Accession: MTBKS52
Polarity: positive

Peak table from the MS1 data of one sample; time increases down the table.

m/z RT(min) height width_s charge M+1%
426.864 17.99 2.6e1 4 - -
336.863 18.00 3.6e1 4 - -
260.886 18.00 2.5e1 3 - -
133.972 18.00 2.3e1 4 - -
383.823 18.00 2.1e1 5 - -
275.894 18.01 4.6e1 4 - -
185.924 18.01 2.5e1 7 - -
400.767 18.01 1.6e1 4 - -
103.955 18.01 1.4e1 9 - -
607.665 18.02 3.2e1 5 - -
140.961 18.02 2.9e1 4 - -
195.926 18.02 1.8e1 6 - -
148.476 18.02 1.1e1 5 - -
115.966 18.03 5.2e1 5 - -
131.936 18.03 3.5e1 7 - -
125.473 18.03 2.7e1 5 - -
285.900 18.03 2.0e1 6 - -
114.969 18.04 8.4e1 23 - -
165.455 18.04 6.2e1 6 - -
338.840 18.04 5.7e1 5 - -
455.776 18.04 4.1e1 5 - -
137.994 18.04 2.1e1 7 - -
603.719 18.04 1.5e1 5 - -
153.945 18.05 1.9e1 3 - -
100.507 18.06 2.8e1 6 - -
136.463 18.07 2.1e1 7 - -
143.965 18.08 4.9e1 7 - -
410.761 18.08 3.2e1 5 - -
249.398 18.09 1.6e1 4 - -
512.838 18.10 6.1e0 4 - -
186.964 18.10 8.1e1 4 - -
145.984 18.10 1.2e1 3 - -
263.878 18.11 3.5e1 5 - -
103.954 18.11 9.1e0 5 - -
131.973 18.13 2.3e1 3 - -
134.479 18.13 1.2e1 5 - -
406.779 18.15 1.1e1 5 - -
289.866 18.15 7.0e0 3 - -
235.940 18.16 9.1e0 5 - -
145.927 18.16 1.6e1 6 - -
144.935 18.16 1.1e1 4 - -
200.980 18.17 9.9e0 4 - -
186.960 18.18 6.9e1 4 - -
259.886 18.18 2.7e1 5 - -
194.923 18.18 1.0e1 5 - -
105.964 18.18 9.3e0 4 - -
112.960 18.19 3.0e1 11 - -
126.964 18.19 1.7e1 6 - -
108.966 18.19 1.4e1 4 - -
137.970 18.19 1.1e1 7 - -
133.971 18.19 7.1e0 4 - -
157.987 18.19 5.1e0 7 - -
258.896 18.20 1.1e2 3 - -
247.879 18.21 1.4e1 4 - -
139.968 18.21 4.7e1 12 - -
153.945 18.21 1.5e1 5 - -
159.976 18.22 5.8e1 8 - -
272.908 18.23 4.1e0 2 - -
145.932 18.24 3.7e1 5 - -
464.740 18.25 5.1e0 4 - -
258.891 18.26 9.3e1 9 - -
154.992 18.26 6.2e1 8 - -
112.017 18.26 9.1e0 10 - -
112.966 18.27 2.0e1 4 - -
493.723 18.27 5.1e0 5 - -
140.984 18.28 1.1e1 3 - -
201.015 18.28 8.2e0 4 - -
239.898 18.28 4.1e0 5 - -
101.038 18.28 3.4e0 4 - -
143.963 18.29 3.6e1 10 - -
111.021 18.29 2.4e1 3 - -
114.076 18.29 6.1e0 4 - -
142.970 18.30 4.7e1 4 - -
305.856 18.30 1.2e1 5 - -
100.932 18.30 8.1e0 6 - -
111.968 18.33 2.8e1 4 - -
176.969 18.33 9.2e0 10 - -
133.934 18.33 6.1e0 4 - -
356.841 18.33 6.1e0 4 - -
142.964 18.34 3.9e1 7 - -
126.982 18.34 9.1e0 4 - -
139.971 18.36 5.1e1 4 - -
117.933 18.36 1.8e1 3 - -
110.017 18.36 1.6e1 4 - -
361.819 18.36 4.2e0 6 - -
100.504 18.37 8.1e0 3 - -
275.900 18.38 1.6e1 6 - -
576.639 18.38 3.0e0 5 - -
129.039 18.40 6.1e0 3 - -
559.734 18.40 5.1e0 5 - -
143.959 18.41 3.6e1 7 - -
103.955 18.41 7.1e0 4 - -
129.952 18.41 6.1e0 3 - -
139.024 18.42 8.1e0 3 - -
131.991 18.42 5.6e0 5 - -
183.998 18.42 4.3e0 4 - -
575.674 18.42 3.2e0 4 - -
149.955 18.43 1.2e1 4 - -
463.699 18.43 3.0e0 4 - -
117.933 18.44 2.3e1 4 - -
